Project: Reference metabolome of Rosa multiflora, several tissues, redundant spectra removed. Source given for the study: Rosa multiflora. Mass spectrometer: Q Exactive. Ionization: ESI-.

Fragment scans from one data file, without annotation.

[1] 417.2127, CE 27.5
59.0138 / 100

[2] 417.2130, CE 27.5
59.0138 / 100

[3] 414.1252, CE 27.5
59.0137 / 4; 61.9883 / 100; 109.0295 / 4; 152.0111 / 4

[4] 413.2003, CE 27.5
120.9966 / 100

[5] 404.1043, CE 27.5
61.9883 / 100

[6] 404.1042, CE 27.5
61.9883 / 100

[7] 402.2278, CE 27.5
53.4448 / 53; 61.9882 / 82; 71.5236 / 100; 72.3408 / 60; 92.0921 / 57; 111.7323 / 56; 115.7855 / 56; 129.6728 / 68; 140.7115 / 60; 241.3450 / 60; 310.0669 / 69

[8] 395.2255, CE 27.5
100.9335 / 3; 115.9208 / 100; 116.9209 / 5; 116.9287 / 3

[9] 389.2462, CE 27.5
59.0138 / 100; 71.0837 / 24; 78.9593 / 27; 97.0188 / 23

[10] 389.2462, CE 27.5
59.0138 / 100; 61.9883 / 36; 71.0137 / 32; 80.9651 / 37; 299.0426 / 33

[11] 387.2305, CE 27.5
59.0137 / 92; 69.9351 / 100; 69.9390 / 89; 250.8952 / 44

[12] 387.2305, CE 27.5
59.0139 / 100; 61.9884 / 62; 71.0138 / 54; 101.0242 / 51; 113.0241 / 47

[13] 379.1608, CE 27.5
59.0138 / 96; 71.0138 / 78; 73.0294 / 24; 85.0294 / 21; 89.0244 / 100; 99.0087 / 21; 101.0244 / 50; 113.0246 / 24; 119.0350 / 17; 131.0350 / 19; 149.0455 / 43; 161.0458 / 14; 247.1187 / 25; 379.1587 / 57

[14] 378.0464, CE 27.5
59.0138 / 7; 61.9883 / 100; 227.0347 / 5; 255.0292 / 8; 283.0247 / 15; 315.0510 / 13

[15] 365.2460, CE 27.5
59.0136 / 48; 61.9883 / 100; 116.9284 / 20; 140.1376 / 17; 202.7987 / 17; 211.1525 / 15; 283.2633 / 40

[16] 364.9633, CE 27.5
59.0137 / 5; 61.9883 / 100; 180.9414 / 8; 206.9742 / 5; 222.9518 / 72; 364.9609 / 4

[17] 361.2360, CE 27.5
59.0138 / 19; 279.2328 / 100; 280.2363 / 9; 361.2359 / 17

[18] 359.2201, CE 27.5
59.0138 / 22; 277.2170 / 100; 278.2205 / 8; 359.2209 / 17

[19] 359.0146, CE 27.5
59.0138 / 80; 174.9924 / 21; 201.0255 / 25; 217.0029 / 100; 359.0152 / 6

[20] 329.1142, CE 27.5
82.0299 / 11; 106.0661 / 12; 132.0455 / 33; 134.0613 / 49; 149.0244 / 35; 160.0404 / 21; 161.0482 / 50; 162.0560 / 100; 193.0379 / 58; 241.0618 / 11; 257.0931 / 15; 285.1245 / 85; 311.1038 / 9; 329.1123 / 94

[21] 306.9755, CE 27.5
61.9883 / 100; 164.9639 / 64; 206.9743 / 25; 306.9753 / 19

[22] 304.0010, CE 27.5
61.9883 / 100; 161.9895 / 19; 203.9998 / 4; 304.0002 / 12

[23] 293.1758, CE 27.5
71.0138 / 8; 177.0920 / 5; 192.1155 / 8; 205.1232 / 7; 220.1467 / 49; 221.1545 / 100; 222.1577 / 5; 236.1052 / 72; 237.1093 / 4; 293.1759 / 7

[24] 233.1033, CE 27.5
74.9907 / 9; 134.9940 / 9; 149.0095 / 72; 217.0720 / 100; 218.0733 / 4; 233.1033 / 97

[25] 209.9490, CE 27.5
61.9883 / 100; 209.9489 / 30

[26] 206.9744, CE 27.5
61.9883 / 100; 206.9744 / 7

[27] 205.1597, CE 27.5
189.1283 / 1; 205.1596 / 100

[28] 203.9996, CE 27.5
59.0138 / 4; 61.9883 / 100

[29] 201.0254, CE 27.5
59.0138 / 100; 157.0358 / 7; 201.0256 / 12

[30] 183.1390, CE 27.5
183.0299 / 1; 183.1389 / 100

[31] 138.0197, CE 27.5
108.0217 / 77; 109.0246 / 4; 138.0197 / 100

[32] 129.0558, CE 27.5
55.0189 / 63; 85.0295 / 100; 129.0557 / 94

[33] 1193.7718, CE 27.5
209.1181 / 27; 227.1287 / 4; 277.2171 / 37; 469.3319 / 100; 470.3356 / 8

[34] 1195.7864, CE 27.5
209.1182 / 27; 227.1288 / 3; 277.2171 / 16; 469.3327 / 5; 470.3361 / 6; 471.3477 / 100; 472.3516 / 7

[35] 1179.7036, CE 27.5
277.2172 / 5; 389.2863 / 5; 397.1350 / 11; 406.2871 / 6; 409.3158 / 5; 421.3124 / 7; 423.3279 / 21; 439.3232 / 17; 441.3370 / 20; 469.3318 / 100; 470.3355 / 9; 485.3271 / 14; 502.3243 / 6; 503.3378 / 47

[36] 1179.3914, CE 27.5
89.0244 / 6; 101.0244 / 4; 119.0350 / 4; 179.0559 / 4; 227.0349 / 53; 229.0506 / 6; 255.0298 / 71; 256.0359 / 7; 284.0326 / 63; 285.0401 / 57; 371.1499 / 4; 431.0981 / 100; 432.1009 / 5; 747.2875 / 10

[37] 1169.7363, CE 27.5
205.1596 / 7; 337.2532 / 4; 409.3122 / 4; 423.3274 / 25; 439.3219 / 14; 441.3372 / 100; 442.3406 / 7; 455.3167 / 6; 459.3505 / 4; 473.3271 / 11; 485.3271 / 78; 486.3306 / 6; 503.3390 / 25

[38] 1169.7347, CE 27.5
205.1597 / 7; 337.2536 / 3; 409.3130 / 3; 423.3271 / 26; 439.3221 / 9; 441.3370 / 100; 442.3405 / 8; 455.3166 / 5; 473.3270 / 11; 485.3270 / 76; 486.3305 / 8; 503.3389 / 24

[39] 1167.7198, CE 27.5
83.0519 / 4; 205.1597 / 6; 337.2533 / 4; 421.3131 / 4; 423.3279 / 17; 439.3220 / 14; 441.3370 / 100; 442.3404 / 7; 455.3161 / 7; 457.3320 / 52; 485.3270 / 53; 486.3303 / 4; 501.3221 / 28; 519.3331 / 11

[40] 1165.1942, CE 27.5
107.0139 / 10; 121.0296 / 8; 151.0036 / 38; 178.9986 / 18; 255.0297 / 5; 271.0245 / 7; 300.0274 / 11; 301.0351 / 100; 302.0385 / 4; 505.0988 / 12; 615.0988 / 52; 616.1017 / 4

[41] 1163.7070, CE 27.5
277.2171 / 7; 397.1348 / 18; 415.1455 / 5; 485.3274 / 11; 486.3309 / 14; 487.3423 / 100; 488.3461 / 7

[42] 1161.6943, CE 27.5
277.2170 / 6; 397.1347 / 19; 415.1454 / 6; 467.3164 / 15; 485.3270 / 100; 486.3305 / 7; 675.3593 / 4

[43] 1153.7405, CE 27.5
369.2796 / 8; 377.2847 / 8; 389.2697 / 5; 393.3163 / 23; 407.2954 / 4; 425.3059 / 12; 427.3216 / 7; 457.3325 / 15; 459.3478 / 36; 473.3273 / 7; 491.3376 / 100; 492.3408 / 8; 503.3383 / 63; 504.3420 / 5

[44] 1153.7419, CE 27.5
351.2692 / 5; 369.2796 / 12; 377.2846 / 8; 389.2698 / 9; 393.3163 / 22; 425.3060 / 13; 427.3221 / 7; 457.3325 / 16; 459.3479 / 37; 473.3268 / 7; 491.3375 / 100; 492.3409 / 9; 503.3380 / 100; 504.3416 / 8

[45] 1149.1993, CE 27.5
125.0244 / 25; 151.0036 / 6; 169.0141 / 39; 227.0348 / 7; 255.0297 / 22; 271.0244 / 19; 284.0324 / 20; 285.0399 / 16; 300.0272 / 32; 301.0344 / 8; 313.0563 / 11; 505.0986 / 32; 599.1039 / 100; 600.1071 / 10

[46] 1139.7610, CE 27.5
205.1597 / 6; 423.3270 / 28; 439.3229 / 8; 441.3370 / 100; 442.3405 / 7; 455.3174 / 5; 467.3163 / 7; 473.3248 / 7; 473.3701 / 4; 485.3271 / 82; 486.3302 / 7; 503.3376 / 99; 504.3415 / 8; 1139.7607 / 5

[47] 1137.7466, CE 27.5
441.3378 / 10; 457.3324 / 3; 485.3279 / 5; 501.3229 / 4; 502.3263 / 4; 503.3378 / 100; 504.3412 / 7

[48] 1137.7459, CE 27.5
377.2847 / 5; 393.3172 / 8; 423.3274 / 19; 425.3437 / 18; 439.3215 / 6; 441.3385 / 7; 459.3536 / 3; 469.3322 / 22; 485.3271 / 20; 501.3229 / 7; 502.3263 / 8; 503.3387 / 100; 504.3430 / 8; 505.3540 / 5

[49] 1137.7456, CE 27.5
469.3319 / 15; 487.3425 / 100; 488.3457 / 7

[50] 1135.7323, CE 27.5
423.3281 / 3; 443.3128 / 10; 485.3281 / 4; 487.3435 / 100; 488.3477 / 6

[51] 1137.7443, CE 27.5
351.2689 / 3; 369.2797 / 4; 439.3215 / 4; 441.3368 / 8; 485.3273 / 6; 501.3225 / 11; 502.3259 / 10; 503.3373 / 100; 504.3414 / 9

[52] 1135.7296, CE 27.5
421.3124 / 4; 437.3054 / 6; 439.3214 / 26; 455.3162 / 3; 457.3326 / 6; 483.3115 / 7; 501.3221 / 100; 502.3258 / 9; 503.3374 / 20

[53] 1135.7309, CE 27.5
421.3114 / 4; 439.3216 / 5; 441.3374 / 8; 457.3327 / 6; 485.3272 / 4; 487.3427 / 3; 503.3375 / 100; 504.3410 / 10

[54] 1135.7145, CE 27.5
89.0245 / 4; 101.0244 / 5; 113.0246 / 3; 205.1597 / 4; 425.3430 / 21; 441.3374 / 14; 443.3529 / 54; 475.3425 / 10; 485.3269 / 4; 487.3428 / 28; 505.3538 / 63; 506.3586 / 4; 629.3541 / 100; 630.3580 / 9

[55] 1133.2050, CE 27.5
107.0139 / 4; 151.0036 / 8; 169.0142 / 4; 229.0504 / 9; 255.0298 / 4; 257.0454 / 7; 284.0327 / 7; 285.0403 / 100; 313.0563 / 15; 489.1035 / 6; 599.1041 / 19

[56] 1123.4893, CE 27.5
78.9590 / 62; 96.9695 / 5; 152.9959 / 65; 171.0065 / 17; 227.0330 / 4; 245.0430 / 79; 253.2172 / 37; 481.2570 / 100; 482.2600 / 4; 1123.4908 / 24

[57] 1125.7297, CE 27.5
255.2328 / 9; 397.1348 / 28; 415.1455 / 8; 471.3477 / 100; 472.3514 / 7; 653.3751 / 8

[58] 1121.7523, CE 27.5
205.1596 / 6; 411.3294 / 3; 425.3426 / 33; 439.3219 / 5; 441.3378 / 22; 443.3529 / 64; 444.3566 / 4; 457.3323 / 14; 475.3427 / 100; 476.3459 / 7; 485.3275 / 11; 487.3436 / 39; 501.3222 / 7; 519.3329 / 6

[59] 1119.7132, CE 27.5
117.0347 / 19; 119.0503 / 10; 145.0295 / 56; 485.3276 / 4; 633.3793 / 100; 634.3831 / 9

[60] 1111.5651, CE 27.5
97.0657 / 2; 405.3159 / 2; 407.3328 / 5; 409.3107 / 4; 451.3216 / 15; 469.3319 / 25; 481.1521 / 7; 495.1686 / 3; 540.1643 / 3; 555.1873 / 4; 572.1549 / 7; 586.1685 / 1; 641.2245 / 7; 1111.5643 / 100

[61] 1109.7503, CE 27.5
423.3270 / 7; 439.3221 / 4; 441.3371 / 26; 473.3271 / 10; 485.3271 / 13; 503.3378 / 41; 545.3847 / 4; 605.4055 / 100; 606.4092 / 9

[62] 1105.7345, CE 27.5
117.0346 / 15; 119.0502 / 8; 145.0295 / 44; 471.3490 / 8; 633.3790 / 100; 634.3821 / 8

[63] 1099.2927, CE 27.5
119.0503 / 13; 123.0089 / 8; 125.0245 / 19; 145.0295 / 13; 161.0607 / 10; 163.0401 / 16; 169.0141 / 27; 205.0505 / 9; 265.0715 / 11; 271.0244 / 13; 300.0274 / 24; 301.0346 / 7; 477.1034 / 100; 505.0986 / 27

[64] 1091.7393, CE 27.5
425.3434 / 3; 469.3319 / 12; 487.3427 / 98; 488.3460 / 6; 585.3793 / 11; 603.3900 / 100; 604.3931 / 7

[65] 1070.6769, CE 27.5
107.0134 / 10; 125.0240 / 31; 135.0290 / 10; 169.0138 / 42; 275.0181 / 9; 299.9928 / 9; 300.9986 / 33; 455.3181 / 10; 564.8541 / 10; 566.3324 / 100; 567.3333 / 18; 826.7781 / 28; 903.6680 / 9; 987.2672 / 9

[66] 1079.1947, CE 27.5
107.0139 / 9; 121.0296 / 8; 151.0037 / 38; 178.9986 / 18; 301.0352 / 100; 302.0385 / 4; 615.0987 / 42; 616.1019 / 3

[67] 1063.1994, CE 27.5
107.0138 / 4; 123.0090 / 4; 125.0245 / 25; 151.0036 / 6; 169.0142 / 41; 227.0349 / 4; 255.0298 / 9; 284.0326 / 14; 285.0403 / 12; 313.0564 / 13; 599.1041 / 100; 600.1080 / 6

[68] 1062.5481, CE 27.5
78.9588 / 82; 116.9287 / 100; 277.2174 / 88; 1038.4557 / 81

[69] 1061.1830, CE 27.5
107.0138 / 4; 125.0244 / 23; 151.0036 / 4; 169.0141 / 36; 227.0348 / 6; 255.0298 / 12; 284.0324 / 16; 285.0401 / 16; 313.0565 / 11; 599.1039 / 100; 600.1071 / 8

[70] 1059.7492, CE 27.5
80.9651 / 4; 191.0559 / 4; 469.3318 / 15; 470.3356 / 19; 471.3472 / 100; 472.3508 / 6; 587.3950 / 51; 588.3983 / 16; 589.4016 / 8

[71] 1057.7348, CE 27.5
451.3217 / 12; 469.3319 / 100; 470.3354 / 7; 587.3951 / 55; 588.3991 / 5

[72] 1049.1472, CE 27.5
125.0245 / 7; 151.0037 / 6; 169.0143 / 8; 255.0297 / 11; 271.0244 / 21; 299.9912 / 13; 300.0273 / 51; 300.9984 / 9; 301.0348 / 21; 433.0408 / 6; 463.0879 / 13; 615.0988 / 100; 616.1013 / 7

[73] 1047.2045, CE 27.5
107.0140 / 5; 125.0245 / 24; 151.0033 / 3; 169.0143 / 34; 227.0350 / 6; 255.0299 / 12; 284.0323 / 17; 285.0403 / 14; 313.0568 / 12; 447.0944 / 6; 599.1041 / 100; 600.1072 / 7

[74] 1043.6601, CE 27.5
539.3143 / 100; 540.3175 / 9

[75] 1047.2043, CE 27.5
107.0139 / 3; 151.0036 / 9; 169.0141 / 3; 229.0503 / 8; 257.0454 / 6; 285.0403 / 100; 286.0437 / 3; 313.0563 / 15; 599.1038 / 15

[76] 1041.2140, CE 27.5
151.0037 / 8; 178.9986 / 3; 243.0299 / 7; 255.0298 / 20; 271.0246 / 41; 300.0273 / 77; 301.0347 / 27; 505.0987 / 100; 506.1015 / 7

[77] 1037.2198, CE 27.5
133.0295 / 31; 135.0452 / 38; 149.0608 / 6; 161.0243 / 81; 177.0554 / 11; 179.0349 / 52; 221.0453 / 20; 251.0559 / 20; 281.0665 / 27; 284.0327 / 5; 341.0875 / 33; 489.1031 / 6; 503.1194 / 100; 504.1225 / 7

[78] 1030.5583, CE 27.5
116.0947 / 61; 116.9284 / 100; 253.7390 / 69; 306.2322 / 76; 416.8256 / 66; 515.4385 / 72; 595.8217 / 63; 861.6266 / 76

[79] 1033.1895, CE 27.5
107.0139 / 5; 125.0245 / 24; 151.0037 / 4; 169.0142 / 40; 227.0348 / 6; 255.0296 / 12; 284.0325 / 19; 285.0402 / 16; 313.0563 / 11; 599.1039 / 100; 600.1069 / 9

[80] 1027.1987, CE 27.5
151.0037 / 8; 227.0349 / 5; 243.0295 / 8; 255.0297 / 26; 271.0247 / 43; 284.0325 / 11; 285.0402 / 13; 300.0273 / 91; 301.0345 / 31; 433.0790 / 16; 477.1036 / 13; 505.0987 / 100; 506.1024 / 8; 593.1509 / 30

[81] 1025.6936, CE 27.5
425.3432 / 27; 439.3224 / 20; 443.3528 / 100; 444.3559 / 12; 457.3330 / 45; 473.3258 / 11; 474.3297 / 11; 475.3423 / 44; 483.3115 / 13; 487.3429 / 67; 488.3467 / 10; 501.3226 / 22; 505.3540 / 64; 519.3337 / 74

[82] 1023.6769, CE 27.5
71.0502 / 9; 369.2794 / 4; 439.3209 / 5; 440.3246 / 3; 441.3365 / 9; 485.3279 / 7; 501.3223 / 10; 502.3255 / 11; 503.3372 / 100; 504.3414 / 7; 519.3334 / 4

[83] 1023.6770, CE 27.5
71.0502 / 4; 423.3273 / 6; 439.3217 / 7; 441.3371 / 25; 455.3161 / 4; 457.3325 / 6; 473.3273 / 5; 485.3271 / 21; 501.3216 / 5; 503.3376 / 100; 504.3408 / 8; 519.3343 / 6

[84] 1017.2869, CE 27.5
107.0139 / 5; 125.0244 / 22; 151.0036 / 4; 169.0141 / 38; 227.0345 / 5; 255.0299 / 12; 284.0322 / 17; 285.0401 / 16; 313.0563 / 11; 599.1038 / 100; 600.1083 / 10

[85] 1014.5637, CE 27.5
169.8090 / 84; 294.2151 / 92; 582.5404 / 91; 583.4142 / 96; 913.9617 / 100

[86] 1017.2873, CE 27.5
107.0139 / 5; 125.0245 / 25; 151.0037 / 4; 169.0142 / 39; 227.0347 / 6; 255.0299 / 11; 284.0326 / 19; 285.0400 / 16; 313.0561 / 11; 447.0928 / 3; 599.1039 / 100; 600.1072 / 10

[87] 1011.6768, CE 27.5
71.0502 / 6; 423.2815 / 6; 439.3218 / 44; 440.3250 / 6; 467.3206 / 10; 473.3266 / 7; 485.3272 / 100; 486.3309 / 15; 490.3278 / 5; 491.3346 / 8; 501.3217 / 30; 503.3378 / 6; 519.3326 / 66; 520.3356 / 10

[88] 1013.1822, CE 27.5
151.0037 / 8; 178.9984 / 4; 243.0296 / 7; 255.0298 / 20; 271.0247 / 41; 300.0274 / 76; 301.0348 / 28; 505.0987 / 100; 506.1016 / 8

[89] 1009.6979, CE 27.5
71.0503 / 6; 425.3437 / 14; 439.3210 / 6; 441.3375 / 22; 442.3412 / 5; 443.3526 / 49; 475.3423 / 9; 485.3271 / 16; 486.3304 / 7; 487.3418 / 18; 503.3381 / 43; 504.3415 / 26; 505.3526 / 100; 506.3563 / 8

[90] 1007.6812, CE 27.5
389.2854 / 4; 406.2863 / 4; 423.3276 / 6; 469.3318 / 100; 470.3358 / 11; 485.3269 / 9; 501.3223 / 5; 502.3249 / 7; 503.3374 / 43; 504.3416 / 5; 513.3217 / 5

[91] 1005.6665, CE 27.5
421.3114 / 10; 439.3216 / 6; 455.3172 / 5; 457.3325 / 4; 485.3272 / 4; 489.3220 / 23; 501.3220 / 100; 502.3258 / 10; 503.3375 / 44; 504.3412 / 4
